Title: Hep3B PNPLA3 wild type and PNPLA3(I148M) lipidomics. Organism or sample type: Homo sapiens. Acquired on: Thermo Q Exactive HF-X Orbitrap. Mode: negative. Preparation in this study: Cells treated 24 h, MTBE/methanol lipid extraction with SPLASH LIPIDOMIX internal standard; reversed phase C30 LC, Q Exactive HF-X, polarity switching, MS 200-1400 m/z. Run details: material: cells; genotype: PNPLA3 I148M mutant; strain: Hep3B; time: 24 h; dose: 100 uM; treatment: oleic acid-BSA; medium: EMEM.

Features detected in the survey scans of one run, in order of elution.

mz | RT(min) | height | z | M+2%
1199.6286 | 17.34 | 4.4e4 | - | -
1041.6591 | 17.34 | 3.9e4 | - | -
1008.8971 | 17.34 | 3.8e4 | - | -
860.1535 | 17.34 | 3.7e4 | - | -
995.6661 | 17.36 | 3.4e5 | 1 | 18
1059.8898 | 17.36 | 1.8e5 | 1 | 22
868.6054 | 17.36 | 1.3e5 | - | -
849.6616 | 17.36 | 9.6e4 | - | -
1131.6406 | 17.36 | 8.9e4 | - | -
973.6706 | 17.36 | 4.6e4 | 1 | -
960.7435 | 17.36 | 4.3e4 | - | -
944.6605 | 17.36 | 4.2e4 | - | -
1674.3814 | 17.36 | 4.0e4 | 1 | -
712.6466 | 17.37 | 1.6e5 | 1 | -
780.6339 | 17.37 | 1.5e5 | 1 | -
820.6457 | 17.37 | 1.1e5 | 1 | -
896.6758 | 17.39 | 1.7e5 | - | -
1063.6540 | 17.39 | 1.7e5 | 1 | -
1276.8123 | 17.39 | 7.2e4 | 1 | -
1125.6231 | 17.39 | 5.3e4 | 1 | -
898.6838 | 17.39 | 4.5e4 | - | -
922.6899 | 17.39 | 4.4e4 | - | -
986.7587 | 17.39 | 4.3e4 | - | -
1200.6308 | 17.39 | 4.1e4 | - | -
664.6251 | 17.40 | 2.4e5 | 1 | -
732.6137 | 17.40 | 1.2e5 | 1 | -
989.6498 | 17.40 | 1.0e5 | 1 | -
811.5813 | 17.40 | 8.1e4 | - | -
214.3967 | 17.40 | 7.8e4 | - | -
1057.6366 | 17.40 | 6.4e4 | 1 | -
943.6527 | 17.40 | 5.9e4 | - | -
1132.6438 | 17.40 | 5.7e4 | - | -
801.6767 | 17.40 | 5.5e4 | - | -
876.6856 | 17.40 | 4.7e4 | - | -
911.7060 | 17.40 | 4.5e4 | - | -
1193.6104 | 17.40 | 4.5e4 | - | -
867.0858 | 17.40 | 4.0e4 | - | -
945.7276 | 17.40 | 3.8e4 | - | -
863.6583 | 17.40 | 3.7e4 | - | -
670.5914 | 17.42 | 3.3e5 | 1 | 37
634.6143 | 17.42 | 2.1e5 | 1 | -
863.7038 | 17.42 | 6.4e4 | - | -
314.1122 | 17.42 | 5.4e4 | - | -
741.5688 | 17.42 | 3.9e4 | - | -
697.6106 | 17.43 | 1.7e5 | 1 | 25
794.5964 | 17.43 | 7.4e4 | 1 | 43
509.4937 | 17.45 | 2.7e5 | - | -
826.6333 | 17.45 | 2.6e5 | 1 | -
710.6277 | 17.45 | 2.3e5 | 1 | -
747.6160 | 17.45 | 1.7e5 | - | -
778.6153 | 17.45 | 1.7e5 | 1 | -
840.6509 | 17.45 | 8.8e4 | 1 | -
736.6122 | 17.45 | 4.6e4 | - | -
669.6242 | 17.45 | 4.3e4 | - | -
1378.1072 | 17.48 | 1.4e5 | 1 | 40
662.6097 | 17.51 | 8.1e4 | - | -
1290.1522 | 17.51 | 5.5e4 | 1 | -
1300.0906 | 17.51 | 4.1e4 | 1 | 50
862.6543 | 17.52 | 5.5e4 | - | -
214.3937 | 17.52 | 4.7e4 | - | -
694.6355 | 17.54 | 1.2e5 | 1 | -
764.6061 | 17.54 | 4.0e4 | 1 | -
870.7041 | 17.55 | 1.3e5 | 1 | -
241.9960 | 17.55 | 1.1e5 | - | -
747.6251 | 17.58 | 1.5e5 | - | -
788.6170 | 17.58 | 4.0e4 | - | -
1046.7731 | 17.60 | 5.8e4 | 1 | -
706.6360 | 17.63 | 3.5e5 | 1 | 12
774.6229 | 17.63 | 2.4e5 | 1 | 18
882.6221 | 17.63 | 4.2e4 | 1 | -
852.6493 | 17.64 | 3.0e5 | 1 | -
696.6073 | 17.64 | 4.6e4 | - | -
784.6230 | 17.67 | 1.9e5 | 1 | -
834.6288 | 17.67 | 1.9e5 | 1 | 21
758.6080 | 17.67 | 1.7e5 | 1 | 20
674.6453 | 17.67 | 1.7e5 | 1 | -
866.6648 | 17.67 | 1.5e5 | 1 | -
900.7181 | 17.67 | 3.8e4 | - | -
737.6418 | 17.69 | 2.8e5 | 1 | 12
704.6573 | 17.70 | 5.9e4 | 1 | -
748.6165 | 17.70 | 4.9e4 | - | -
773.6433 | 17.70 | 4.2e4 | - | -
772.6447 | 17.70 | 3.9e4 | - | -
652.6252 | 17.72 | 2.0e5 | 1 | 17
720.6140 | 17.72 | 1.5e5 | 1 | -
339.1998 | 17.72 | 9.7e4 | - | -
1085.7799 | 17.72 | 4.9e4 | 1 | -
1006.7856 | 17.73 | 6.4e4 | 1 | -
682.6367 | 17.76 | 1.4e5 | 1 | -
750.6237 | 17.76 | 1.2e5 | 1 | -
719.5864 | 17.76 | 1.1e5 | - | -
864.6495 | 17.76 | 5.4e4 | 1 | -
1011.7640 | 17.81 | 3.3e5 | 1 | 22
760.6232 | 17.81 | 3.8e4 | - | -
786.6381 | 17.83 | 7.6e4 | - | -
1173.7541 | 17.83 | 4.3e4 | - | -
275.0763 | 17.83 | 4.0e4 | - | -
1105.7665 | 17.84 | 1.1e5 | 1 | -
720.5902 | 17.86 | 6.4e4 | - | -
523.5095 | 17.87 | 2.4e5 | 1 | -
668.6132 | 17.87 | 6.8e4 | - | -
203.9406 | 17.87 | 6.0e4 | - | -
206.9420 | 17.87 | 4.9e4 | - | -
747.6291 | 17.89 | 2.6e5 | 1 | -
780.6730 | 17.89 | 1.1e5 | 1 | -
694.2958 | 17.89 | 6.2e4 | - | -
1335.2477 | 17.89 | 5.9e4 | - | -
694.9647 | 17.89 | 5.8e4 | - | -
728.5578 | 17.89 | 4.7e4 | - | -
214.3965 | 17.90 | 1.0e5 | - | -
922.6505 | 17.90 | 5.0e4 | 1 | -
700.0029 | 17.90 | 4.5e4 | - | -
898.6885 | 17.90 | 4.2e4 | - | -
941.6957 | 17.90 | 4.1e4 | - | -
952.7071 | 17.92 | 7.5e4 | 1 | -
202.9391 | 17.92 | 7.5e4 | - | -
213.9105 | 17.92 | 5.1e4 | - | -
212.9989 | 17.92 | 4.0e4 | - | -
624.8686 | 17.92 | 4.0e4 | - | -
230.9313 | 17.93 | 7.9e4 | - | -
567.5365 | 17.93 | 6.2e4 | - | -
1393.9144 | 17.93 | 3.8e4 | - | -
873.7076 | 17.95 | 2.9e5 | 1 | 17
682.6374 | 17.95 | 5.0e4 | - | -
234.9292 | 18.01 | 8.1e4 | - | -
722.6665 | 18.01 | 6.8e4 | 1 | -
790.6548 | 18.01 | 5.4e4 | - | -
870.6220 | 18.02 | 4.1e4 | 1 | -
802.6332 | 18.04 | 3.0e5 | 1 | 16
249.0311 | 18.04 | 4.6e4 | - | -
762.6005 | 18.07 | 2.0e5 | 1 | -
964.6239 | 18.07 | 1.6e5 | 1 | 16
958.6066 | 18.07 | 5.4e4 | - | -
1100.5977 | 18.07 | 5.2e4 | 1 | -
942.6376 | 18.07 | 4.1e4 | - | -
212.9646 | 18.07 | 3.8e4 | - | -
735.5818 | 18.08 | 2.2e5 | - | -
720.6515 | 18.08 | 1.9e5 | 1 | -
788.6391 | 18.08 | 1.5e5 | 1 | -
843.5928 | 18.08 | 1.4e5 | - | -
1032.6108 | 18.08 | 7.0e4 | 1 | -
742.6319 | 18.08 | 5.4e4 | - | -
275.0764 | 18.08 | 4.1e4 | - | -
816.6085 | 18.08 | 4.0e4 | - | -
859.5888 | 18.10 | 2.1e5 | 1 | 26
715.6130 | 18.10 | 8.2e4 | - | -
1039.9023 | 18.10 | 6.5e4 | 1 | -
734.6678 | 18.10 | 4.9e4 | - | -
1107.8895 | 18.10 | 4.5e4 | 1 | -
708.6519 | 18.12 | 1.3e5 | - | -
236.9299 | 18.12 | 1.3e5 | - | -
776.6390 | 18.12 | 1.0e5 | - | -
806.5855 | 18.12 | 3.9e4 | - | -
988.7744 | 18.12 | 3.8e4 | 1 | -
1469.9449 | 18.15 | 3.8e4 | 1 | -
1343.9009 | 18.16 | 8.0e4 | 1 | 43
696.6518 | 18.18 | 2.3e5 | 1 | 14
666.6413 | 18.18 | 9.5e4 | - | -
734.6286 | 18.18 | 5.5e4 | - | -
878.6655 | 18.18 | 4.4e4 | 1 | -
764.6399 | 18.20 | 1.6e5 | 1 | -
1391.8997 | 18.20 | 5.0e4 | 1 | -
656.8855 | 18.21 | 4.8e4 | - | -
1369.9171 | 18.23 | 3.1e5 | 1 | 48
1419.9309 | 18.24 | 9.7e4 | 1 | -
816.6502 | 18.26 | 3.7e4 | 1 | -
249.0346 | 18.27 | 4.3e4 | - | -
840.6214 | 18.30 | 4.5e4 | - | -
1417.9149 | 18.32 | 1.2e5 | 1 | -
776.6391 | 18.33 | 3.6e5 | 1 | 20
1445.9466 | 18.33 | 2.0e5 | 1 | -
698.6230 | 18.33 | 7.7e4 | 1 | 43
697.4637 | 18.33 | 6.0e4 | 2 | -
692.6569 | 18.35 | 4.4e4 | - | -
696.6518 | 18.38 | 1.4e5 | 1 | -
764.6400 | 18.38 | 6.8e4 | - | -
942.7175 | 18.39 | 1.1e5 | - | -
1443.9296 | 18.41 | 1.3e5 | 1 | -
710.9733 | 18.41 | 4.7e4 | 2 | -
706.6724 | 18.42 | 1.0e5 | 1 | -
1065.8106 | 18.42 | 1.0e5 | 1 | 28
1579.9040 | 18.42 | 4.1e4 | 1 | -
1472.9669 | 18.44 | 1.4e5 | - | -
943.7210 | 18.44 | 7.2e4 | - | -
710.4717 | 18.46 | 4.7e4 | 1 | -
1511.9188 | 18.46 | 4.3e4 | 1 | 59
1039.7952 | 18.47 | 2.3e5 | 1 | 21
842.6654 | 18.47 | 1.4e5 | 1 | 21
887.7228 | 18.49 | 2.4e5 | 1 | 25
537.5253 | 18.50 | 2.3e5 | 1 | -
1383.9323 | 18.50 | 7.2e4 | 1 | 43
748.6835 | 18.50 | 5.7e4 | - | -
820.7407 | 18.51 | 7.2e4 | 1 | -
248.8857 | 18.51 | 5.4e4 | - | -
1471.9629 | 18.53 | 1.4e5 | - | -
1469.9449 | 18.53 | 9.5e4 | 1 | -
723.4793 | 18.54 | 4.0e4 | 2 | -
846.7559 | 18.56 | 4.3e4 | 1 | -
1409.9494 | 18.57 | 9.8e4 | 1 | 60
874.6906 | 18.57 | 5.8e4 | 1 | -
